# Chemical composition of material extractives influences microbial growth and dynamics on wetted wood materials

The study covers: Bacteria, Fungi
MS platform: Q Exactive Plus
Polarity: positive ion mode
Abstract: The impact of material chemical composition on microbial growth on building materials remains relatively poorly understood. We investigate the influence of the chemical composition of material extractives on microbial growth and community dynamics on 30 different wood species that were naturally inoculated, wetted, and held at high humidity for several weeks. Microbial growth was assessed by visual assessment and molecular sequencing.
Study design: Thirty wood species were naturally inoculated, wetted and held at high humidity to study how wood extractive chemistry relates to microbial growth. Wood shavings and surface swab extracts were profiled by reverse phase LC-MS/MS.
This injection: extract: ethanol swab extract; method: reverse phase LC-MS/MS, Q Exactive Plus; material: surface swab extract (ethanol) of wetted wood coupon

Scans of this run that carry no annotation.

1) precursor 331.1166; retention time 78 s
m/z	Relative intensity [%]
184.064	100.00
148.060	17.31
130.050	15.08
104.107	13.89
84.044	10.63

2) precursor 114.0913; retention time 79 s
m/z	Relative intensity [%]
114.091	100.00
98.096	9.74
97.065	3.89
96.081	5.09
79.054	7.83
73.065	2.36
72.937	8.03
69.070	9.00
69.033	1.52
67.054	2.02
58.065	17.98
55.018	0.74

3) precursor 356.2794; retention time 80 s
m/z	Relative intensity [%]
250.189	4.53
249.185	93.95
205.068	88.62
177.091	47.68
176.119	28.91
175.058	31.18
161.096	100.00
133.101	5.43
118.086	26.51
118.078	17.60

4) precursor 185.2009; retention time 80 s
m/z	Relative intensity [%]
185.201	43.85
105.110	19.02
104.107	100.00

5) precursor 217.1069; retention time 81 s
m/z	Relative intensity [%]
217.106	58.20
199.096	8.73
174.084	5.76
173.081	85.55
156.073	5.30
155.070	100.00
131.001	5.06
125.023	5.56
118.086	8.19
111.117	6.51
111.044	53.32
104.107	7.31
101.059	8.49
89.059	5.03
85.028	5.00
83.049	22.35
69.070	13.87
69.033	5.26

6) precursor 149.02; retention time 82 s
m/z	Relative intensity [%]
149.023	20.14
130.050	30.93
102.055	21.50
85.048	8.86
84.044	100.00
73.065	7.34

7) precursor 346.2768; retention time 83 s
m/z	Relative intensity [%]
304.230	26.12
287.222	5.90
286.219	64.55
242.230	5.12
184.063	11.61
117.073	15.53
93.037	11.47
89.042	5.18
75.026	100.00
69.033	6.43

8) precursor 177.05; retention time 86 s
m/z	Relative intensity [%]
157.044	9.17
150.026	5.67
149.023	100.00
148.038	4.47
131.001	6.68
130.086	9.68
130.050	12.48
128.951	8.81
126.025	5.96
111.020	5.38
96.961	8.80
84.044	18.14

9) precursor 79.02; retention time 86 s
m/z	Relative intensity [%]
79.021	100.00
63.998	62.65
62.019	3.90
61.011	20.91

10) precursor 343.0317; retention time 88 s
m/z	Relative intensity [%]
325.021	9.22
232.002	16.55
222.987	7.48
221.982	35.33
218.995	11.87
206.995	100.00
190.964	8.86
184.063	15.00
164.985	23.54
163.076	8.94
148.060	8.91
146.974	10.00
144.958	6.96
144.102	25.15
127.039	4.51
105.033	8.69
104.107	10.03
85.028	16.72

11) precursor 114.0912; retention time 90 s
m/z	Relative intensity [%]
114.091	100.00
98.096	3.76
97.065	5.18
97.028	0.56
96.081	5.62
87.044	0.62
79.054	7.15
74.060	0.51
73.065	2.66
72.937	6.96
69.070	10.37
69.033	1.38
67.054	1.74
58.065	8.94
55.018	1.74

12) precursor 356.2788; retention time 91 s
m/z	Relative intensity [%]
250.188	4.44
249.185	87.01
205.069	11.55
184.064	4.92
177.090	42.41
176.119	26.34
175.112	4.58
162.099	4.62
161.096	100.00
160.125	5.24
118.077	13.79

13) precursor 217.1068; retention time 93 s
m/z	Relative intensity [%]
217.106	60.74
199.096	7.65
174.085	4.01
173.081	82.28
155.070	100.00
131.001	9.52
125.023	5.77
111.117	6.84
111.044	52.39
104.106	4.80
101.060	12.45
89.059	4.18
83.049	20.19
69.070	14.73
69.033	5.16
55.054	4.34

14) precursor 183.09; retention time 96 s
m/z	Relative intensity [%]
147.065	6.98
141.959	39.82
136.076	8.17
129.055	4.82
127.979	4.34
123.044	5.12
113.964	90.77
111.044	6.50
104.107	100.00
99.044	6.84
97.969	36.47
95.049	5.41
85.028	8.11
83.049	10.35
72.937	9.86
69.034	46.66
56.943	4.46

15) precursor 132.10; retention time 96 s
m/z	Relative intensity [%]
132.102	5.87
115.964	5.87
113.964	16.13
87.100	4.69
86.096	100.00
75.026	4.18
72.937	22.74

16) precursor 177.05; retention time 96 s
m/z	Relative intensity [%]
160.076	8.06
158.961	4.17
150.027	7.34
149.023	100.00
141.959	4.58
135.945	6.51
131.001	6.24
130.086	29.91
130.050	38.45
128.951	20.35
117.935	9.25
114.972	6.41
113.964	9.50
107.950	4.06
96.961	22.14
85.048	4.57
84.044	55.57

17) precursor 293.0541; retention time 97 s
m/z	Relative intensity [%]
247.049	22.56
201.008	9.24
199.977	7.45
174.969	9.28
157.049	100.00
129.018	14.78
115.039	13.22
102.120	5.09
101.060	7.57

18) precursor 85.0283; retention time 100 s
m/z	Relative intensity [%]
85.028	100.00
67.054	7.17
67.017	7.77
57.034	3.90
56.965	18.05

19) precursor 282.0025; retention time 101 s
m/z	Relative intensity [%]
255.017	7.87
247.836	7.02
241.302	6.46
237.005	24.26
164.919	9.48
151.028	40.70
150.027	36.77
149.023	26.32
136.076	15.75
136.062	41.58
132.101	6.17
120.081	41.19
74.060	100.00
61.988	5.56

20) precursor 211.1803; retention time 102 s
m/z	Relative intensity [%]
211.181	45.51
193.930	29.05
180.138	5.56
170.914	4.70
154.122	21.80
149.060	60.89
135.117	4.18
129.139	100.00
129.018	6.68
109.028	4.12
105.033	21.67
95.085	5.45
91.054	4.71
83.049	43.19
81.033	11.60
55.054	4.71

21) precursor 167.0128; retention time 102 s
m/z	Relative intensity [%]
151.111	7.86
151.097	48.88
151.039	5.38
141.055	8.96
133.101	12.89
133.086	18.80
126.972	6.84
123.117	10.88
109.101	7.61
109.065	6.60
108.961	5.24
107.085	27.69
105.963	17.77
95.085	6.65
93.070	15.75
89.060	100.00
84.960	19.42
81.070	8.70

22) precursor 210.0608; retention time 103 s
m/z	Relative intensity [%]
190.988	9.62
177.055	10.53
175.024	4.35
157.013	20.84
149.059	30.91
147.029	14.58
139.002	66.50
129.138	33.23
129.018	100.00
123.044	4.40
111.008	39.92
105.033	17.00
101.023	4.43
85.028	17.74
83.049	6.36

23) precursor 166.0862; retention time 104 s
m/z	Relative intensity [%]
149.045	4.53
149.023	5.64
142.967	6.75
131.049	4.15
124.956	6.67
121.084	6.65
120.081	100.00
111.021	4.50
84.960	72.17
73.065	16.42
59.049	4.62

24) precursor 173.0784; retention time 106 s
m/z	Relative intensity [%]
173.078	100.00
155.070	9.08
150.014	7.00
132.003	42.11
131.951	5.75
131.929	6.30
130.966	12.40
128.070	7.26
126.972	5.71
122.019	5.64
113.964	9.11
113.940	12.37
111.044	5.71
109.101	11.55
104.008	8.05
95.085	2.81
83.049	5.88
67.054	9.39

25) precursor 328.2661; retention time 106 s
m/z	Relative intensity [%]
286.220	9.04
250.216	4.17
190.985	4.17
181.989	4.44
117.073	5.07
113.964	14.87
98.984	100.00
75.026	80.32

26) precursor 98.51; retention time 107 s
m/z	Relative intensity [%]
90.947	12.20
88.004	16.97
87.004	7.89
81.070	52.30
80.974	9.71
79.054	15.70
79.018	18.41
78.999	10.65
77.999	18.70
72.937	36.55
71.049	12.49
70.980	7.00
70.013	45.53
61.007	33.21
56.965	100.00

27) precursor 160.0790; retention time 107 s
m/z	Relative intensity [%]
160.076	10.10
133.065	64.94
125.986	9.92
118.032	34.62
117.980	16.71
117.070	14.17
114.965	20.09
114.956	9.14
113.964	93.85
101.060	13.01
99.969	29.03
98.961	21.09
97.969	20.97
92.052	21.20
84.960	100.00
75.026	22.96
72.937	11.92
56.942	9.08

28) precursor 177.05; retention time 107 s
m/z	Relative intensity [%]
150.026	7.64
149.023	100.00
135.945	5.00
128.951	14.67
118.032	4.25
117.935	7.34
114.971	4.71
113.964	7.46
96.961	16.08

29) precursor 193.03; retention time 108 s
m/z	Relative intensity [%]
164.984	41.89
161.060	13.46
157.013	11.74
151.949	28.17
148.989	11.75
146.974	28.47
145.990	4.78
139.002	90.14
135.044	4.46
133.065	5.73
129.995	12.61
129.018	100.00
111.008	68.36
107.960	41.36
101.023	4.11
87.044	4.81
68.997	12.81
59.049	22.68

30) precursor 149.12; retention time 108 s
m/z	Relative intensity [%]
132.003	36.24
131.049	6.90
130.966	19.38
122.019	13.85
121.028	39.23
113.963	7.31
113.940	4.66
112.956	4.98
105.033	12.19
104.008	11.72
93.033	4.28
89.940	11.15
87.044	4.92
84.960	8.90
80.992	4.59
73.065	100.00
65.038	5.49
59.049	57.65

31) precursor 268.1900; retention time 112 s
m/z	Relative intensity [%]
215.243	7.19
195.102	100.00
178.093	6.06
177.091	89.79
176.003	6.90
163.076	7.08
161.096	7.05
133.056	5.64
98.984	13.73
81.978	5.94
74.060	7.98

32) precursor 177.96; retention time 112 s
m/z	Relative intensity [%]
159.946	7.15
150.027	14.39
149.023	100.00
141.959	8.91
135.946	4.85
128.951	13.50
118.032	9.64
117.935	7.21
113.964	14.56
97.969	4.34
96.961	15.94
75.026	6.60
55.935	6.24

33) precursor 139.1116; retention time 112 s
m/z	Relative intensity [%]
139.112	11.22
121.101	4.36
116.972	8.36
111.044	17.48
98.984	100.00
98.961	28.12
93.070	8.26
93.033	7.57
84.959	5.15
83.049	9.23
69.070	4.71
68.997	6.85
65.038	6.02
57.935	4.45
56.965	26.15

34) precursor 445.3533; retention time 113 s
m/z	Relative intensity [%]
224.184	4.04
223.180	75.98
166.122	4.12
129.138	100.00
95.049	36.84
67.054	19.97

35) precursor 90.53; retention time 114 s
m/z	Relative intensity [%]
72.937	21.52
72.081	11.00
70.012	10.63
65.039	14.84
61.007	13.76
56.965	100.00

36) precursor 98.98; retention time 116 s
m/z	Relative intensity [%]
90.948	11.31
88.004	14.76
87.004	6.68
83.085	6.78
81.070	30.88
80.973	7.31
79.054	9.13
79.018	15.39
78.999	14.00
77.999	11.49
72.937	24.63
71.049	10.74
70.980	6.25
70.013	51.34
61.007	43.73
56.965	100.00

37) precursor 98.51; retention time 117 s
m/z	Relative intensity [%]
90.948	12.25
88.004	12.22
87.004	12.60
81.070	46.30
80.973	7.86
79.054	10.33
79.018	12.40
78.999	11.53
77.999	16.16
72.937	35.57
71.049	12.28
70.980	6.11
70.013	37.99
61.007	29.84
56.965	100.00

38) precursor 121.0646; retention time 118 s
m/z	Relative intensity [%]
121.065	19.96
117.959	8.33
115.964	7.70
104.009	34.28
103.955	8.75
103.054	6.34
94.065	4.30
93.070	21.34
93.002	4.24
91.054	4.85
89.002	5.25
85.945	9.97
84.960	100.00
79.054	6.79
75.026	8.76
60.987	4.01
56.965	16.88

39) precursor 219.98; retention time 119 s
m/z	Relative intensity [%]
154.941	7.14
136.931	22.55
130.966	18.97
130.008	100.00
128.951	9.96
96.961	4.79
89.060	14.79
78.997	4.50
57.070	4.90

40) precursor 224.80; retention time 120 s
m/z	Relative intensity [%]
167.126	4.75
131.146	4.12
130.142	100.00
129.138	89.65
96.052	52.93
95.049	67.33
68.058	25.20
67.054	43.48

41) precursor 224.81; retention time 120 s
m/z	Relative intensity [%]
167.126	5.20
130.142	100.00
129.138	87.65
96.052	58.79
95.049	69.19
68.058	26.76
67.054	44.19
65.039	4.15

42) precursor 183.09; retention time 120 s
m/z	Relative intensity [%]
141.958	48.73
127.979	5.40
113.964	100.00
97.969	35.64
72.937	11.71
56.942	5.22

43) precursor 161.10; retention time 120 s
m/z	Relative intensity [%]
133.065	59.67
125.986	12.15
118.032	29.44
117.979	20.41
117.070	7.62
115.964	10.24
114.965	14.03
114.956	9.06
113.964	67.43
101.060	10.27
99.969	31.86
98.961	18.64
97.969	18.85
92.053	22.02
84.960	100.00
75.026	25.46
72.937	9.41
56.942	11.22

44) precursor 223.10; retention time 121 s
m/z	Relative intensity [%]
166.123	4.01
129.139	100.00
95.049	67.19
67.054	33.89

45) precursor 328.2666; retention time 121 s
m/z	Relative intensity [%]
286.219	7.31
218.868	4.50
117.073	10.69
98.984	100.00
75.026	72.90

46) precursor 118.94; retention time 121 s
m/z	Relative intensity [%]
115.964	16.14
102.013	9.52
92.057	4.58
91.054	100.00
88.004	4.15
77.023	4.64
75.026	14.22
72.937	10.91
56.965	4.39
56.942	8.51

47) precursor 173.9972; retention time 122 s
m/z	Relative intensity [%]
150.014	9.22
133.929	72.14
132.081	11.83
132.004	100.00
131.951	15.19
131.930	93.85
122.020	24.38
113.964	8.60
113.940	28.53
111.044	14.83
109.101	28.06
108.961	8.68
104.009	26.50
102.013	31.09
95.086	12.73
94.965	26.89
81.070	9.73
67.054	11.69

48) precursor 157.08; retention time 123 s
m/z	Relative intensity [%]
157.084	65.04
139.112	8.84
139.075	10.02
121.101	10.24
115.964	100.00
113.964	8.46
111.968	37.45
111.080	7.79
106.992	25.76
97.065	14.36
95.973	7.57
95.086	9.75
93.070	12.50
81.070	9.97
78.997	23.10
74.938	22.20
69.070	19.85
56.965	20.51

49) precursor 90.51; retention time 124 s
m/z	Relative intensity [%]
72.937	23.28
72.081	9.51
70.980	6.07
70.012	9.32
65.039	11.36
61.007	6.31
56.965	100.00

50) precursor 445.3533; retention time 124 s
m/z	Relative intensity [%]
224.183	5.05
223.180	76.90
129.138	100.00
95.049	38.48
67.054	20.53

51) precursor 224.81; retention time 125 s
m/z	Relative intensity [%]
167.125	6.51
131.145	4.36
130.142	100.00
129.138	92.58
96.052	59.18
95.049	71.92
68.058	26.03
67.054	42.31

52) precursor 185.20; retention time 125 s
m/z	Relative intensity [%]
185.201	100.00
143.959	29.57
143.064	14.67
139.988	12.68
127.975	9.08
125.986	10.71
117.980	54.39
116.972	8.16
115.964	21.44
114.956	31.03
107.085	7.15
100.967	7.10
99.969	90.58
98.961	29.79
84.960	58.30
75.026	7.13
74.937	4.96
69.045	6.24

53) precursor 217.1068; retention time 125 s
m/z	Relative intensity [%]
217.106	59.72
199.096	8.12
174.084	5.90
173.081	86.47
156.073	5.53
155.070	100.00
135.926	10.66
133.929	6.19
111.116	6.93
111.044	48.34
101.060	11.69
89.059	4.61
83.049	25.59
69.070	11.27
55.054	4.97

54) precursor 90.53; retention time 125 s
m/z	Relative intensity [%]
72.937	22.89
72.081	10.53
70.013	12.23
65.039	13.78
61.007	10.05
56.965	100.00

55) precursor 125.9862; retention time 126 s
m/z	Relative intensity [%]
109.101	21.92
109.065	14.89
109.028	16.38
108.914	13.57
98.984	23.21
90.903	26.78
89.940	19.98
85.945	20.24
84.960	100.00
84.937	12.95
83.049	16.21
81.070	51.90
81.033	18.96
80.993	15.23
79.054	20.70
69.033	12.85
67.935	25.42
67.054	7.17

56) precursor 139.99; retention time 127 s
m/z	Relative intensity [%]
139.988	11.66
126.972	40.75
121.100	9.80
116.972	36.91
111.044	31.32
108.961	29.66
98.984	61.52
98.961	100.00
95.085	48.27
93.070	18.92
84.960	20.19
83.049	20.45
81.070	22.18
69.070	14.16
67.935	17.72
67.054	16.71
57.935	14.87
56.965	32.89

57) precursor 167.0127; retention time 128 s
m/z	Relative intensity [%]
149.045	6.37
149.023	7.29
142.967	5.34
131.930	7.04
126.972	5.42
124.956	4.44
111.020	8.30
108.961	4.40
107.085	4.07
105.963	11.98
84.960	100.00
73.065	12.62
59.049	5.19

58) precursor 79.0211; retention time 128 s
m/z	Relative intensity [%]
79.021	100.00
63.998	66.06
61.011	21.23
56.965	17.29

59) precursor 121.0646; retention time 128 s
m/z	Relative intensity [%]
121.065	18.16
117.960	20.46
115.964	6.69
105.033	4.20
104.009	31.03
103.955	4.24
93.070	23.96
92.057	6.56
91.054	8.86
88.004	5.12
85.945	5.94
84.960	100.00
79.997	9.11
79.054	5.86
78.997	4.75
62.929	4.01
60.986	8.18

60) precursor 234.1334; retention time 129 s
m/z	Relative intensity [%]
218.111	8.81
217.107	100.00
207.032	10.01
199.097	8.46
193.930	28.49
189.021	17.92
173.081	53.96
163.005	7.53
155.070	38.53
111.044	24.19
101.060	6.28
